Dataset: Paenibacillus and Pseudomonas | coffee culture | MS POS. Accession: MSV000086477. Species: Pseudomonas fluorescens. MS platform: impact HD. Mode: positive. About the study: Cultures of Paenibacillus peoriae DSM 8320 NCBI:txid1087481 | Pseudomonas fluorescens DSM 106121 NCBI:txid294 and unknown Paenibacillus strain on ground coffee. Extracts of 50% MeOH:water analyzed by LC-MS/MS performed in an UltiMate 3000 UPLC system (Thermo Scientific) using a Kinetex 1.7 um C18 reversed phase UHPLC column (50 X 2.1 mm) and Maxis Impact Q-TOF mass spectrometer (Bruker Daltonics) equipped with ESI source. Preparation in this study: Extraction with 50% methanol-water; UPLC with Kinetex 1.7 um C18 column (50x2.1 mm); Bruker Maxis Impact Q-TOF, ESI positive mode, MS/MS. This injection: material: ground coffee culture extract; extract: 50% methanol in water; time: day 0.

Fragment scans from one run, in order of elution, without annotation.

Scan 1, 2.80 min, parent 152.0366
79.0051	16
80.0013	10
80.9839	19
82.9660	15
93.0118	14
95.9992	36
104.0059	9
105.0094	12
106.0239	42
107.0080	9
107.0282	12
108.0021	10
109.0102	8
109.0337	10
110.0180	27
117.0167	21
121.0365	10
122.0209	9
124.0379	11
125.0582	10
126.0207	10
133.0154	58
134.0227	100
135.0291	18
138.0428	17
150.0205	13
150.0590	9
152.0372	24

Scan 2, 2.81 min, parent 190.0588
91.0080	7
95.0038	18
108.0023	45
109.0094	11
118.0253	12
119.0317	7
120.0415	7
122.0207	12
126.0154	7
130.0289	7
132.0425	7
133.0156	12
134.0225	14
135.0442	10
144.0453	24
145.0467	9
146.0257	42
147.0336	60
147.0560	7
148.0396	25
160.0434	13
161.0493	7
162.0222	18
162.0601	24
172.0468	12
188.0430	13
188.0786	19
190.0588	100

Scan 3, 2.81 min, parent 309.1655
80.9849	100
96.0019	33
110.0203	29
126.0175	30
135.0529	34
136.0377	27
137.0249	39
147.0560	28
148.0415	25
150.0570	80
151.0483	26
166.0537	27
168.0707	80
174.0628	28
175.0546	37
176.0417	48
177.0734	32
188.0442	28
190.0604	28
202.0620	34
204.0752	28
247.0407	30
261.1400	53
290.1206	33
307.1194	29
307.1516	56
307.1870	47
309.1660	80

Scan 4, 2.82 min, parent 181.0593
83.0019	17
91.0087	20
93.0243	18
94.0197	35
108.0374	37
109.0311	20
110.0187	41
111.0033	32
115.0139	68
121.0362	71
122.0449	59
123.0285	45
132.0323	17
133.0397	34
134.0245	23
134.0539	17
135.0552	100
136.0391	37
136.0621	37
137.0699	43
139.0029	31
147.0578	27
148.0667	39
162.0598	35
163.0909	99
168.0361	32
179.0892	18
181.0558	23

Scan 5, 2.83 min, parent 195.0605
83.0125	5
95.0051	4
108.9984	4
110.0295	22
123.0037	11
138.0303	100
139.0334	8
149.0267	2
149.0726	5
195.0607	29

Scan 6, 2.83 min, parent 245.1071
70.0143	9
108.0024	8
118.0250	8
120.0413	48
122.0213	7
130.0282	8
132.0432	16
134.0252	8
136.0405	10
144.0459	9
146.0258	24
148.0406	9
153.0328	9
154.0407	100
155.0427	9
159.0593	28
160.0439	15
170.0296	8
172.0462	7
172.0827	13
188.0429	25
200.0800	8
202.0604	9
226.0618	9
228.0805	9
229.0502	26
243.0919	10
245.1088	13

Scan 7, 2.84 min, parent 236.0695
108.0024	7
109.0108	3
111.9986	4
120.0047	29
121.0121	7
122.0211	16
133.0155	20
134.0225	10
144.0457	10
146.0256	16
147.0334	41
148.0050	100
148.0411	37
149.0121	32
149.0450	6
150.0182	5
154.0311	8
160.0398	6
161.0461	4
162.0245	4
162.0593	62
163.0632	8
172.0455	26
173.0481	5
175.0329	4
190.0586	98
191.0623	14
234.0905	3

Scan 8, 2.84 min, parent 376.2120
80.9848	5
83.9972	4
96.0004	5
110.0189	4
116.0307	5
120.0412	13
121.0264	4
121.0495	13
122.0208	5
148.0413	12
150.0222	4
165.0701	5
172.0462	4
178.0576	4
189.0468	4
190.0594	6
192.0769	4
195.0615	5
216.0759	4
233.1422	100
234.1454	15
235.1213	37
244.0739	5
279.1537	12
358.1552	4
374.1479	17
374.1864	11
376.2125	34

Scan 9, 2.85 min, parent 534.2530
83.9969	7
86.0499	10
110.0292	8
129.0282	16
136.0395	100
137.0422	8
163.0082	9
177.0254	5
190.0583	11
195.0555	9
197.1045	7
212.0776	8
214.0817	7
220.1194	18
236.0696	10
240.0765	18
247.0870	5
248.1190	5
274.0892	11
278.1194	4
289.1033	9
295.1498	15
333.2145	14
358.1315	6
358.1494	7
361.2071	5
531.2369	8
532.2169	32

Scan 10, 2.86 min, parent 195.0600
83.0126	5
108.9969	3
110.0299	23
123.0038	13
133.0385	2
134.0474	3
135.0546	3
138.0301	100
139.0330	6
148.0414	2
149.0730	11
195.0607	33

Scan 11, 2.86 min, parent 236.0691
108.0030	7
111.9979	7
120.0049	32
121.0115	8
122.0208	16
126.0168	5
133.0156	15
134.0227	12
144.0457	12
146.0255	18
147.0330	31
148.0052	100
148.0412	30
149.0117	35
150.0191	5
150.0570	5
154.0320	8
160.0423	10
161.0444	7
162.0595	50
163.0608	5
172.0457	21
173.0468	5
176.0408	5
190.0587	83
191.0616	10
191.0898	5
234.0905	5

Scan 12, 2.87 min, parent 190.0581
91.0089	8
95.0049	26
96.0002	8
107.0302	10
108.0029	31
109.0103	17
117.0185	9
118.0234	9
131.0327	9
133.0162	18
133.0382	10
134.0217	14
135.0438	20
136.0402	9
144.0456	20
145.0450	12
146.0256	48
147.0327	49
147.0566	10
148.0408	33
149.0475	8
160.0431	15
162.0594	20
164.0391	33
172.0453	8
188.0431	16
188.0787	20
190.0586	100

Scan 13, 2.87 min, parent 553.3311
70.0134	10
86.0492	23
110.0292	13
120.0402	10
156.0430	9
163.0063	11
171.1187	10
183.0839	11
183.1219	14
184.0794	100
185.0820	10
199.1175	11
211.1187	23
212.0777	34
229.1315	80
230.0901	70
230.1323	10
231.0931	10
267.1286	40
292.0900	9
295.1247	9
309.1313	14
325.1725	20
343.1857	31
440.2421	14
550.2151	19
550.2731	16
551.2418	24

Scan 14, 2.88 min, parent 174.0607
91.0071	7
93.0114	17
95.0045	26
96.0003	9
103.0101	15
107.0317	8
117.0172	19
118.0237	8
120.0413	48
129.0291	9
130.0272	100
131.0130	8
131.0341	25
132.0434	22
133.0148	28
134.0233	30
144.0475	12
145.0408	12
146.0256	12
146.0497	12
147.0124	8
147.0345	11
148.0400	16
158.0274	16
159.0582	14
160.0663	11
172.0459	9
174.0616	91

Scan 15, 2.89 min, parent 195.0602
83.0128	6
108.9974	3
110.0297	25
123.0040	9
135.0545	2
138.0302	100
139.0334	8
149.0730	8
195.0611	30

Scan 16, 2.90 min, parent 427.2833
70.0141	24
86.0497	20
98.0513	10
120.0410	10
136.0398	9
156.0692	8
163.0075	8
169.1030	43
170.1230	7
178.0563	7
183.0842	10
183.1202	100
184.1225	11
190.0587	9
197.1019	45
198.1052	8
211.1186	55
212.1213	8
231.1479	34
247.1106	9
267.1299	27
328.2092	54
329.2137	10
382.1529	8
424.1667	8
425.1672	30
425.2453	14
427.2816	13

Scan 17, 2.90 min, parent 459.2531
70.0136	22
72.0303	4
86.0491	7
98.0151	8
110.0289	6
126.0164	10
163.0074	8
166.0577	7
169.1033	31
188.0412	5
190.0592	7
195.0617	11
195.0844	6
197.1015	19
207.0882	6
217.0656	5
228.0464	4
263.1192	100
264.1229	14
274.0895	4
281.1476	4
327.1570	5
360.1801	79
361.1836	16
362.1844	4
440.1730	5
456.2024	14
457.1964	17

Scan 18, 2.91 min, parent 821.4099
110.0298	49
132.0643	12
155.0600	60
156.0441	44
159.0584	30
240.0754	34
324.1320	23
341.1584	35
342.1442	48
342.1882	11
368.1455	68
369.1300	85
370.1361	14
454.2261	16
455.2357	10
481.2348	28
482.2230	43
667.3211	15
668.3030	20
669.3076	9
804.3783	16
805.3682	19
806.3668	10
818.3410	15
818.4108	16
819.3003	13
819.4012	32
821.4070	100

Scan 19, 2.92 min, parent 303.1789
86.0493	29
105.0271	37
107.0437	15
116.0300	31
117.0301	15
119.0456	65
131.0480	75
143.0501	27
145.0663	33
146.0641	21
155.0529	34
157.0683	29
158.0851	52
158.9638	20
159.0858	26
169.0707	36
183.0879	37
188.0425	21
189.0622	16
190.0596	15
192.0749	25
197.1049	24
211.1231	100
229.0979	24
239.1589	30
285.1685	51
301.1063	17
301.1401	35

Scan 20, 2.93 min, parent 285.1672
93.0242	35
105.0267	73
120.0414	29
121.0619	33
131.0481	76
140.1080	74
143.0497	63
145.0652	70
155.0521	65
157.0674	45
158.0838	31
159.0842	31
169.0702	71
183.0878	93
191.0804	28
195.0632	54
195.0896	31
197.1058	63
211.1237	62
212.0461	35
213.0514	31
228.0788	34
229.0965	35
239.1584	100
240.0809	33
268.1008	53
283.0952	39
283.1275	97

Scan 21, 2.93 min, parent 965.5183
145.0154	6
163.0280	6
229.0988	3
239.1578	5
257.1340	3
267.1562	3
285.1677	100
286.1701	23
287.1746	2
303.1794	44
304.1842	8
325.1000	2
429.2217	3
447.2357	2
962.4468	3
963.4732	3

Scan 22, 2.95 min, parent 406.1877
83.9974	8
86.0492	18
96.0002	4
112.0716	6
119.0091	4
120.0402	9
121.0340	4
132.0642	14
136.0396	100
137.0440	9
139.0499	6
141.0303	6
147.0571	5
149.0375	8
150.0576	9
152.0735	10
153.0312	4
176.0400	5
195.0591	5
202.0592	10
209.1019	4
231.1007	4
234.1372	4
247.0862	30
248.0895	6
263.1558	5
404.1649	11
404.2014	10

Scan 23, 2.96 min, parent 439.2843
70.0139	13
86.0499	15
98.0158	9
110.0291	5
120.0412	12
126.0161	11
136.0395	6
137.0234	6
146.0251	4
155.1215	8
163.0079	4
166.0652	5
167.1221	6
178.0565	4
183.1207	22
195.0593	4
195.0852	6
199.1536	5
211.1197	18
229.1315	100
230.1350	11
244.0733	3
326.1934	70
327.1970	13
422.1583	5
436.1805	5
437.1679	13
437.2032	11

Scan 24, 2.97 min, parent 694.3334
86.0487	14
110.0295	100
120.0395	9
136.0390	8
155.0595	66
156.0440	70
159.0590	100
160.0642	11
163.0075	17
195.0585	9
240.0742	13
296.1351	11
324.1346	12
325.1216	11
341.1608	15
342.1435	25
353.1682	11
354.1540	11
431.1912	10
540.2443	8
649.3156	14
676.3145	8
677.3074	15
691.3331	29
692.2474	22
692.2919	23
692.3486	27
694.3340	91

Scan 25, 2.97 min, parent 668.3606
110.0301	24
120.0406	15
159.0585	18
163.0072	27
184.0784	17
195.0583	14
199.0826	16
201.0964	16
211.1210	11
212.0779	100
213.0819	11
227.0810	35
229.1315	88
257.1054	18
258.0880	30
267.1299	13
293.0957	14
326.1538	11
343.1877	12
379.1604	11
407.1597	28
408.1703	55
427.2504	12
440.2442	39
622.2935	11
665.2867	27
666.2621	39
666.3377	44

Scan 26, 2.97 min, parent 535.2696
83.9978	15
86.0501	24
98.0519	16
109.0601	35
110.0289	19
120.0424	21
135.0802	35
136.0392	100
149.0358	15
150.0560	13
156.0437	24
163.0077	37
166.0918	13
175.1166	13
193.1309	36
195.0584	20
197.1017	20
211.1438	60
214.0831	16
226.0920	14
240.0781	19
249.1391	16
279.1163	14
293.1322	13
295.1483	22
532.2208	41
532.2632	34
533.2252	63

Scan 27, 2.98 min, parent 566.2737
86.0498	3
110.0299	75
111.0334	4
130.0272	4
132.0432	4
155.0598	29
156.0441	100
157.0471	8
159.0595	100
160.0631	10
170.0292	4
187.0585	6
197.1018	8
279.1062	4
296.1339	6
307.1053	2
324.1320	8
325.1163	12
341.1593	3
342.1437	14
343.1459	3
411.1939	2
520.2629	12
521.2642	4
548.2601	6
564.2278	3
564.2644	3
566.2724	41

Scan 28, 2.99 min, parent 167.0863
80.9975	4
83.0136	3
95.0147	9
97.0322	8
109.0100	6
109.0350	34
110.0180	5
110.0410	5
111.0145	4
120.0398	3
121.0360	4
123.0167	9
123.0514	5
124.0248	9
125.0309	11
133.0158	9
134.0463	3
137.0348	100
138.0425	75
139.0462	9
141.0238	3
147.0332	3
148.0417	11
149.0704	4
151.0535	5
152.0611	36
153.0605	3
167.0869	16

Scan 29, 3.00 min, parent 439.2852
70.0143	18
80.9853	7
86.0495	25
98.0162	10
110.0278	9
116.0312	11
120.0414	13
126.0154	13
126.0891	9
136.0385	12
155.1213	14
163.0070	7
167.1234	13
178.0581	8
180.0751	7
183.1206	44
184.1236	7
195.0591	7
204.0781	6
211.1195	60
218.0550	7
229.1316	100
230.1340	15
326.1937	70
327.1996	16
424.1625	7
436.1736	10
437.1703	28

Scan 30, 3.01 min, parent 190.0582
95.0045	17
116.0097	25
118.0244	20
132.0445	19
133.0148	20
133.0411	18
134.0219	38
135.0549	16
144.0102	16
144.0455	26
145.0393	20
146.0251	52
147.0339	68
147.0585	16
148.0408	36
159.0336	18
160.0418	26
161.0489	17
162.0231	32
162.0614	23
172.0441	20
173.0766	15
174.0609	29
174.0834	20
175.0353	20
188.0429	48
188.0793	30
190.0585	100
